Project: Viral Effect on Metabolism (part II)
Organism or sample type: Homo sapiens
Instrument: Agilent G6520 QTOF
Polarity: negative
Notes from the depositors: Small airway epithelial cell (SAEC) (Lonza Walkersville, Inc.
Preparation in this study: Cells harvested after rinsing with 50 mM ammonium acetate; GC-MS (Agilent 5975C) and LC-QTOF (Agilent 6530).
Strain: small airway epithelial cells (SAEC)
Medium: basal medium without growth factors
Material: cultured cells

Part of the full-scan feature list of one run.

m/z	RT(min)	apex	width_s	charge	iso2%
271.028	17.20	3.3e3	42	-	-
417.270	17.22	2.0e3	157	-	-
261.128	17.22	1.8e3	62	-	-
261.069	17.24	1.9e3	11	-	-
591.336	17.24	1.7e3	39	-	-
511.281	17.25	2.0e3	10	1	-
955.972	17.27	4.9e3	4	-	-
156.951	17.27	3.4e3	50	-	-
967.999	17.27	2.4e3	5	-	-
287.225	17.27	2.0e3	36	-	-
241.218	17.27	2.0e3	118	-	-
325.187	17.27	1.9e3	112	-	-
1034.990	17.27	1.8e3	4	-	-
609.361	17.27	1.7e3	14	-	-
445.282	17.27	1.6e3	9	-	-
249.024	17.29	4.1e3	26	-	-
463.291	17.29	3.0e3	38	-	-
269.043	17.29	2.0e3	10	-	-
474.280	17.30	2.0e3	35	-	-
321.205	17.30	1.8e3	62	-	-
533.257	17.30	1.8e3	16	-	-
419.270	17.32	2.0e3	13	-	-
325.023	17.32	1.9e3	23	-	-
229.047	17.32	1.6e3	11	-	-
435.286	17.34	5.0e3	537	-	-
120.034	17.35	2.4e3	18	-	-
230.994	17.35	1.8e3	8	-	-
286.049	17.35	1.6e3	18	-	-
303.083	17.37	2.1e3	10	-	-
445.288	17.39	2.1e3	114	-	-
291.215	17.40	2.7e3	329	-	-
178.983	17.40	1.7e3	66	-	-
303.217	17.40	1.6e3	32	-	-
463.292	17.42	3.1e3	17	-	-
485.261	17.42	1.7e3	35	-	-
263.039	17.44	2.3e3	64	-	-
330.993	17.45	1.7e3	7	-	-
275.106	17.47	2.5e3	171	-	-
221.031	17.47	2.5e3	60	-	-
517.282	17.47	1.8e3	156	-	-
477.328	17.49	2.1e3	39	-	-
375.181	17.50	2.5e3	200	-	-
292.893	17.50	1.7e3	66	-	-
304.080	17.52	5.1e3	11	-	-
262.074	17.52	1.6e3	15	-	-
249.026	17.54	3.9e3	14	-	-
132.999	17.54	2.6e3	319	-	-
271.081	17.54	2.6e3	115	-	-
583.355	17.54	2.0e3	6	-	-
326.063	17.54	1.7e3	9	-	-
499.281	17.54	1.7e3	26	-	-
592.331	17.54	1.6e3	104	-	-
315.218	17.55	1.6e3	29	-	-
565.321	17.55	1.6e3	59	-	-
202.055	17.57	3.0e3	202	-	-
430.247	17.57	1.7e3	180	-	-
267.148	17.57	1.6e3	71	-	-
515.287	17.59	1.7e3	23	-	-
515.294	17.60	1.6e3	18	-	-
423.276	17.62	2.4e3	43	-	-
423.323	17.62	1.6e3	28	-	-
448.270	17.64	2.6e3	112	-	-
230.996	17.64	1.8e3	11	-	-
225.078	17.64	1.7e3	36	-	-
591.331	17.65	1.6e3	14	-	-
463.296	17.67	3.0e3	10	-	-
419.270	17.67	2.0e3	14	-	-
195.036	17.67	1.6e3	56	-	-
321.208	17.67	1.6e3	17	-	-
286.051	17.69	1.7e3	12	-	-
286.102	17.69	1.6e3	13	-	-
235.043	17.72	1.8e3	12	-	-
330.991	17.72	1.8e3	31	-	-
196.038	17.74	2.7e3	10	-	-
219.022	17.74	2.4e3	7	-	-
134.038	17.74	2.0e3	11	-	-
474.284	17.74	1.9e3	13	-	-
199.044	17.74	1.7e3	12	-	-
213.003	17.74	1.6e3	5	-	-
111.010	17.75	3.4e3	11	-	-
120.036	17.75	2.9e3	37	-	-
234.993	17.75	2.4e3	11	-	-
301.015	17.75	2.2e3	7	-	-
297.009	17.75	1.8e3	11	-	-
179.030	17.75	1.8e3	11	-	-
294.996	17.77	2.0e3	13	-	-
490.300	17.77	1.9e3	54	-	-
312.985	17.77	1.8e3	16	-	-
235.045	17.80	1.8e3	6	-	-
625.397	17.80	1.7e3	140	-	-
188.977	17.80	1.6e3	10	-	-
422.088	17.82	4.7e3	11	1	17
511.285	17.82	1.7e3	25	-	-
287.226	17.84	2.1e3	27	-	-
742.067	17.85	3.0e3	12	-	-
204.036	17.85	1.9e3	9	-	-
463.290	17.87	3.2e3	20	-	-
248.036	17.87	2.3e3	7	-	-
489.281	17.89	3.2e3	80	-	-
272.005	17.92	1.8e3	10	-	-
287.231	17.94	1.7e3	10	-	-
235.044	17.94	1.7e3	17	-	-
262.075	17.95	1.8e3	5	-	-
624.406	17.97	1.9e3	238	-	-
515.286	17.97	1.7e3	28	-	-
402.995	18.00	4.9e3	10	1	-
249.028	18.00	3.6e3	7	-	-
622.991	18.00	1.9e3	10	-	-
300.003	18.00	1.7e3	11	-	-
616.982	18.02	2.7e3	11	-	-
609.357	18.02	2.0e3	53	-	-
186.980	18.04	2.7e3	54	-	-
591.336	18.04	1.7e3	101	-	-
490.304	18.04	1.6e3	18	-	-
292.891	18.05	2.2e3	21	-	-
263.039	18.05	2.1e3	34	-	-
638.963	18.05	2.1e3	12	-	-
230.992	18.07	1.8e3	13	-	-
485.258	18.09	1.6e3	18	-	-
463.295	18.10	3.0e3	14	-	-
475.300	18.10	2.5e3	171	-	-
286.049	18.10	1.8e3	57	-	-
184.987	18.12	4.7e3	11	-	-
206.969	18.12	1.7e3	12	-	-
255.025	18.15	2.3e3	342	-	-
61.990	18.15	1.8e3	166	-	-
120.034	18.17	2.1e3	7	-	-
129.021	18.19	3.1e3	10	-	-
330.995	18.19	1.9e3	56	-	-
476.335	18.20	4.9e3	458	-	-
364.239	18.20	2.4e3	417	-	-
514.299	18.20	2.2e3	121	-	-
583.346	18.20	1.8e3	32	-	-
474.281	18.22	2.2e3	31	-	-
404.233	18.22	1.6e3	135	-	-
450.314	18.25	3.3e3	328	-	-
254.024	18.25	1.6e3	32	-	-
303.217	18.27	1.7e3	34	-	-
253.073	18.29	3.4e3	24	-	-
249.023	18.29	3.1e3	9	-	-
120.036	18.29	2.2e3	27	-	-
463.291	18.32	2.9e3	16	-	-
477.330	18.32	2.0e3	34	-	-
423.276	18.34	2.5e3	28	-	-
419.272	18.34	2.0e3	18	-	-
397.156	18.34	1.7e3	122	-	-
460.304	18.34	1.6e3	20	-	-
287.227	18.35	1.9e3	7	-	-
225.078	18.35	1.7e3	15	-	-
489.281	18.37	3.0e3	53	-	-
418.252	18.37	2.2e3	205	-	-
178.985	18.37	2.0e3	182	-	-
499.280	18.40	1.6e3	31	-	-
188.940	18.42	2.4e3	68	-	-
474.277	18.42	1.9e3	37	-	-
423.284	18.44	2.4e3	7	-	-
603.349	18.44	1.6e3	64	-	-
477.326	18.45	1.8e3	32	-	-
230.993	18.45	1.7e3	24	-	-
120.034	18.47	2.1e3	11	-	-
249.026	18.49	3.7e3	46	-	-
205.055	18.49	2.8e3	186	-	-
609.356	18.52	2.1e3	89	-	-
511.291	18.52	1.8e3	25	-	-
287.223	18.55	2.4e3	71	-	-
359.202	18.57	3.3e3	420	-	-
254.024	18.57	1.8e3	46	-	-
417.267	18.59	1.8e3	12	-	-
490.305	18.59	1.7e3	13	-	-
198.956	18.59	1.6e3	18	-	-
485.264	18.59	1.6e3	59	-	-
249.028	18.60	3.7e3	11	-	-
423.275	18.62	2.3e3	30	-	-
419.268	18.62	1.8e3	12	-	-
424.976	18.64	2.4e3	11	-	-
158.926	18.69	1.8e3	17	-	-
408.010	18.69	1.7e3	8	-	-
315.217	18.69	1.6e3	45	-	-
225.074	18.69	1.6e3	18	-	-
346.057	18.70	3.3e3	11	-	-
440.039	18.70	2.8e3	12	-	-
463.021	18.70	2.4e3	11	-	-
180.995	18.70	2.0e3	69	-	-
485.963	18.72	2.3e3	12	-	-
525.977	18.72	1.7e3	11	-	-
503.999	18.74	3.4e3	10	1	-
469.985	18.74	2.6e3	12	-	-
415.281	18.75	1.7e3	12	-	-
583.349	18.79	1.9e3	147	-	-
375.181	18.82	2.6e3	103	-	-
448.267	18.82	2.1e3	4	-	-
220.067	18.82	2.1e3	272	-	-
230.992	18.82	1.7e3	7	-	-
490.296	18.82	1.6e3	22	-	-
263.039	18.84	2.2e3	57	-	-
474.282	18.90	1.9e3	74	-	-
235.046	18.92	1.9e3	55	-	-
257.930	18.92	1.6e3	12	-	-
419.272	18.94	2.0e3	93	-	-
130.997	18.94	1.9e3	22	-	-
